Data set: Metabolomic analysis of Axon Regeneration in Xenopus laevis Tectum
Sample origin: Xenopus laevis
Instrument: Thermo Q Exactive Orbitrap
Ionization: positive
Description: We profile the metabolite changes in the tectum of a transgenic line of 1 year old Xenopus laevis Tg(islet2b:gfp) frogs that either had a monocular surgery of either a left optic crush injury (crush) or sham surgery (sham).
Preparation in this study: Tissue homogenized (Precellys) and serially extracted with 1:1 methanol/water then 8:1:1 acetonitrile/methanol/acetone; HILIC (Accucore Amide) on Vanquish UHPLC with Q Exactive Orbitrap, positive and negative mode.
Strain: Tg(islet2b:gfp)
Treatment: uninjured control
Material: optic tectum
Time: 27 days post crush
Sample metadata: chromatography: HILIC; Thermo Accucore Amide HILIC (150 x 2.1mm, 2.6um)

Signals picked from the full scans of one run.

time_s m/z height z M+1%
300 241.049 1.2e6 1 9
300 134.117 4.2e5 - -
300 278.066 3.9e5 2 36
300 131.081 3.6e5 - -
300 485.357 3.6e5 - -
300 200.022 2.8e5 - -
300 243.182 2.6e5 2 44
300 237.030 2.4e5 - -
300 322.220 2.1e5 - -
300 260.043 2.0e5 - -
300 225.071 1.7e5 - -
300 221.169 1.4e5 - -
300 256.024 1.2e5 - -
300 210.128 1.1e5 - -
300 170.123 1.0e5 - -
300 169.133 9.7e4 - -
300 319.135 9.2e4 - -
300 83.068 8.4e4 - -
301 196.003 1.0e6 1 7
301 181.028 5.8e5 - -
301 302.195 4.3e5 - -
301 222.054 4.2e5 - -
301 157.097 3.4e5 - -
303 83.056 2.0e5 - -
304 144.982 1.1e6 - -
304 607.946 3.2e5 1 48
304 115.123 2.3e5 - -
304 593.931 2.2e5 - -
304 611.941 1.9e5 - -
304 625.957 1.3e5 - -
305 95.024 5.5e5 - -
305 83.056 2.1e5 - -
306 227.033 1.3e5 - -
307 332.330 1.1e6 1 21
307 337.145 1.1e6 1 20
307 126.128 1.1e6 1 10
307 256.299 1.0e6 1 19
307 304.299 8.9e5 1 19
307 329.315 8.6e5 1 21
307 246.206 7.9e5 - -
307 298.309 6.8e5 1 18
307 199.001 6.3e5 1 7
307 141.138 5.7e5 - -
307 155.087 5.2e5 - -
307 117.113 4.8e5 - -
307 300.325 4.4e5 - -
307 254.159 4.3e5 - -
307 205.079 4.1e5 - -
307 130.159 3.5e5 - -
307 168.126 3.4e5 - -
307 318.291 3.4e5 1 24
307 360.361 3.1e5 - -
307 316.211 2.8e5 - -
307 521.333 2.7e5 - -
307 326.073 2.6e5 - -
307 296.209 2.6e5 - -
307 278.066 2.5e5 - -
307 248.221 2.5e5 - -
307 337.239 2.1e5 - -
307 344.227 2.1e5 - -
307 240.180 2.1e5 - -
307 760.583 2.0e5 1 40
307 160.133 2.0e5 - -
307 352.181 1.9e5 - -
307 300.201 1.9e5 - -
307 160.096 1.7e5 - -
307 212.985 1.7e5 - -
307 348.209 1.6e5 - -
307 314.304 1.5e5 - -
307 576.409 1.5e5 - -
307 195.149 1.4e5 - -
307 170.128 1.4e5 - -
307 313.320 1.4e5 - -
307 388.253 1.4e5 - -
307 240.027 1.3e5 - -
307 368.424 1.3e5 - -
307 402.232 1.3e5 - -
307 271.273 1.2e5 - -
307 228.231 1.2e5 - -
307 432.279 1.2e5 - -
307 228.268 1.2e5 - -
307 319.135 1.2e5 - -
307 732.551 1.1e5 - -
307 216.195 1.1e5 - -
307 215.983 1.1e5 - -
307 532.383 1.0e5 - -
307 299.305 1.0e5 - -
307 488.356 1.0e5 - -
307 312.058 1.0e5 - -
307 384.771 9.8e4 - -
307 175.001 9.8e4 - -
307 258.278 9.7e4 - -
307 314.180 9.5e4 - -
307 226.128 9.2e4 - -
307 261.130 9.0e4 - -
307 272.257 8.7e4 - -
307 346.309 8.4e4 - -
313 296.209 1.7e5 - -
313 285.289 1.3e5 - -
313 319.135 1.1e5 - -
313 153.138 8.9e4 - -
322 158.153 4.8e5 - -
322 83.056 1.4e5 - -
324 137.118 6.1e5 1 13
324 121.974 4.6e5 - -
324 84.081 2.1e5 - -
324 123.971 1.7e5 - -
324 120.102 1.6e5 - -
324 163.000 1.2e5 - -
324 345.206 1.2e5 - -
324 222.004 1.0e5 - -
324 138.125 9.1e4 - -
325 90.977 2.1e5 - -
326 230.937 2.2e5 - -
327 217.104 3.1e5 - -
329 85.076 1.3e5 - -
332 179.148 8.6e5 - -
332 182.085 8.2e5 - -
332 233.118 3.2e5 - -
332 304.299 3.0e5 - -
332 298.309 2.9e5 1 20
332 130.097 2.8e5 - -
332 144.101 2.3e5 - -
332 196.144 2.2e5 - -
332 318.291 1.8e5 - -
332 276.141 1.2e5 - -
332 107.090 9.6e4 - -
333 146.980 1.2e6 - -
333 158.964 9.3e5 - -
333 217.104 7.0e5 - -
333 273.166 6.4e5 - -
333 100.087 4.4e5 - -
333 164.128 4.2e5 1 12
333 223.112 4.0e5 - -
333 255.156 3.7e5 - -
333 256.299 3.3e5 - -
333 332.330 2.4e5 - -
333 115.123 2.2e5 - -
333 121.016 1.9e5 - -
333 146.068 1.7e5 - -
333 278.066 1.6e5 - -
333 313.197 1.5e5 - -
333 300.325 1.5e5 - -
333 261.130 1.1e5 - -
334 69.045 3.9e5 - -
334 71.024 3.2e5 - -
334 458.943 2.7e5 - -
334 77.071 1.8e5 - -
334 336.984 1.5e5 - -
334 594.917 1.1e5 - -
335 134.081 2.4e5 - -
336 84.058 5.1e5 - -
336 106.039 3.7e5 - -
336 206.039 1.6e5 - -
336 75.094 8.6e4 - -
337 91.113 7.6e5 - -
337 199.990 6.0e5 1 5
337 214.005 5.0e5 - -
337 186.995 4.9e5 - -
337 254.982 4.4e5 - -
337 188.089 4.3e5 - -
337 118.086 3.4e5 - -
337 173.029 2.7e5 - -
337 167.110 2.0e5 - -
337 318.060 1.8e5 - -
337 250.072 1.5e5 - -
337 192.024 1.0e5 - -
337 258.169 1.0e5 - -
337 242.925 9.5e4 - -
337 203.995 9.2e4 - -
337 106.951 8.6e4 - -
337 332.075 8.5e4 - -
337 116.070 8.5e4 - -
338 222.169 9.4e5 - -
338 308.953 6.6e5 - -
338 322.969 4.2e5 1 8
338 376.940 4.1e5 - -
338 294.938 3.7e5 - -
338 390.956 3.6e5 - -
338 124.097 3.1e5 - -
338 362.925 1.9e5 - -
338 526.931 1.3e5 - -
338 143.081 1.2e5 - -
338 218.919 1.1e5 - -
338 152.081 1.0e5 - -
338 108.081 1.0e5 - -
338 205.143 9.2e4 - -
338 256.940 8.5e4 - -
338 380.927 8.4e4 - -
339 90.092 9.5e5 - -
339 212.148 7.6e5 - -
339 122.096 5.2e5 - -
339 101.071 4.6e5 - -
339 136.112 4.6e5 1 10
339 208.117 4.3e5 - -
339 444.928 2.3e5 - -
339 84.081 2.0e5 - -
339 178.107 1.9e5 - -
339 240.143 1.7e5 - -
339 404.972 1.7e5 - -
339 104.071 1.5e5 - -
339 182.138 1.2e5 - -
339 608.933 1.1e5 - -
339 173.107 1.0e5 - -
339 540.946 9.8e4 - -
339 312.940 9.4e4 - -
341 216.922 3.4e5 - -
341 210.169 2.6e5 - -
341 272.185 1.7e5 1 22
341 472.959 1.6e5 - -
341 298.925 1.2e5 - -
341 145.985 1.1e5 - -
341 366.912 1.1e5 - -
341 193.143 1.1e5 - -
341 223.173 1.0e5 - -
342 134.081 4.9e5 - -
342 133.076 4.5e5 - -
342 116.107 4.5e5 - -
342 168.122 3.6e5 - -
342 192.122 1.8e5 - -
342 140.107 1.5e5 - -
342 164.143 1.2e5 - -
342 150.091 9.6e4 - -
342 208.154 8.7e4 - -
343 122.081 1.3e6 1 4
343 215.125 7.2e5 1 12
343 165.013 3.7e5 - -
343 173.078 3.3e5 - -
343 206.039 1.8e5 - -
343 150.997 1.7e5 - -
343 194.117 1.4e5 - -
343 156.113 1.2e5 - -
343 168.113 1.2e5 - -
343 213.109 1.1e5 - -
343 260.043 1.1e5 - -
343 227.033 9.4e4 - -
343 274.169 8.8e4 - -
343 245.099 8.6e4 - -
343 82.027 8.6e4 - -
343 207.989 8.4e4 - -
345 420.330 1.6e5 1 24
346 268.211 3.4e5 - -
350 179.035 1.4e5 - -
358 167.154 6.0e5 - -
359 215.125 1.0e6 - -
359 273.166 9.8e5 1 13
359 182.086 9.1e5 - -
359 146.018 8.7e5 - -
359 158.964 8.5e5 - -
359 217.104 8.1e5 - -
359 323.224 7.2e5 - -
359 255.156 4.8e5 1 15
359 203.183 3.9e5 - -
359 137.118 3.7e5 - -
359 164.128 3.5e5 - -
359 173.078 3.4e5 - -
359 186.995 3.4e5 - -
359 196.206 3.1e5 1 17
359 196.003 3.1e5 - -
359 134.117 3.0e5 - -
359 157.097 2.9e5 - -
359 165.013 2.7e5 - -
359 329.315 2.7e5 1 20
359 188.089 2.5e5 - -
359 199.001 2.3e5 - -
359 313.198 2.2e5 1 22
359 130.097 2.1e5 - -
359 196.144 2.0e5 - -
359 144.102 2.0e5 - -
359 276.141 1.9e5 - -
359 278.066 1.9e5 2 27
359 131.081 1.7e5 - -
359 168.113 1.4e5 - -
359 302.195 1.3e5 - -
359 278.232 1.3e5 3 41
359 181.028 1.2e5 - -
359 162.951 1.1e5 - -
359 257.135 1.0e5 - -
359 148.935 1.0e5 - -
359 200.996 9.0e4 - -
359 222.004 8.9e4 - -
359 135.114 8.6e4 - -
359 127.123 8.4e4 - -
360 168.157 2.2e5 - -
362 256.299 6.1e5 1 16
362 332.330 6.0e5 1 24
362 304.299 5.2e5 1 21
362 126.128 5.0e5 1 7
362 301.284 4.5e5 1 16
362 80.948 4.3e5 - -
362 298.310 4.2e5 1 20
362 337.145 3.2e5 1 20
362 300.325 2.5e5 - -
362 261.130 2.2e5 1 9
362 318.291 2.1e5 1 19
362 246.206 1.7e5 - -
362 360.361 1.5e5 1 29
362 114.111 1.5e5 - -
362 305.156 1.5e5 - -
362 82.945 1.4e5 - -
362 153.090 9.7e4 - -
362 349.182 9.3e4 - -
364 79.990 4.4e5 - -
364 106.039 1.1e5 - -
364 199.990 8.4e4 - -
367 146.980 1.1e6 - -
367 215.125 7.2e5 1 8
367 100.112 4.4e5 - -
367 158.964 4.4e5 - -
367 132.077 3.6e5 - -
367 255.156 3.3e5 1 12
367 182.086 3.1e5 - -
367 173.078 2.3e5 - -
367 188.089 2.1e5 1 6
367 196.144 1.8e5 - -
367 134.117 1.4e5 - -
367 194.117 9.4e4 - -
367 144.102 8.8e4 - -
369 172.979 1.9e5 - -
369 102.055 1.8e5 - -
369 79.990 1.0e5 - -
371 138.122 6.4e5 - -
374 179.035 2.3e5 - -
374 162.008 1.4e5 - -
374 97.076 1.1e5 - -
374 181.033 9.9e4 - -
377 104.107 7.7e5 - -
380 113.107 1.0e6 - -
380 102.128 8.7e5 1 7
380 75.100 6.9e5 - -
380 100.112 5.0e5 - -
380 97.076 2.1e5 - -
380 74.098 1.8e5 1 11
380 88.076 1.5e5 - -
380 102.092 1.5e5 - -
380 90.092 1.3e5 - -
380 69.045 9.3e4 - -
382 104.107 6.3e5 - -
383 102.128 4.7e5 - -
384 144.982 8.8e5 1 4
384 138.122 8.6e5 - -
384 273.166 6.5e5 1 12
384 215.125 6.5e5 1 10
384 118.123 5.7e5 1 7
384 217.104 4.9e5 - -
384 210.133 4.7e5 1 8
384 111.092 2.6e5 1 6
384 255.156 2.6e5 - -
384 256.299 2.3e5 1 18
384 304.299 2.2e5 1 24
384 222.169 2.0e5 1 11
384 278.066 2.0e5 2 26
384 298.309 2.0e5 1 24
384 125.107 2.0e5 1 7
384 182.190 1.9e5 1 15
384 196.205 1.9e5 1 15
384 173.078 1.7e5 - -
384 250.200 1.5e5 - -
384 198.087 1.4e5 1 11
384 332.330 1.4e5 - -
384 318.291 1.4e5 - -
384 196.144 1.3e5 - -
384 301.284 1.3e5 1 14
384 114.128 1.3e5 1 9
384 323.224 1.2e5 - -
384 261.130 1.2e5 1 14
384 188.089 1.2e5 - -
384 240.180 1.1e5 1 8
384 329.315 1.1e5 - -
384 300.325 1.1e5 1 16
384 168.113 9.3e4 - -
384 87.092 9.1e4 - -
384 179.148 9.0e4 - -
388 105.042 1.2e6 - -
389 104.107 2.5e5 - -
390 232.115 1.3e6 1 8
390 273.166 8.9e5 1 12
390 215.125 7.5e5 1 11
390 217.104 6.5e5 1 10
390 118.123 4.9e5 1 7
390 138.122 3.8e5 - -
390 202.180 3.5e5 1 11
390 255.156 3.5e5 1 11
390 196.205 3.0e5 1 13
390 210.133 3.0e5 1 10
390 256.299 2.6e5 1 17
390 111.092 2.5e5 - -
390 182.190 2.3e5 1 11
390 298.309 2.2e5 1 19
390 125.107 2.1e5 1 8
390 304.299 2.1e5 1 23
390 173.078 2.1e5 1 6
390 130.159 1.9e5 1 10
390 279.092 1.8e5 1 21
390 132.077 1.6e5 - -
390 196.144 1.6e5 1 11
390 240.180 1.6e5 1 10
390 250.201 1.5e5 1 16
390 261.130 1.5e5 1 9
390 166.107 1.5e5 1 6
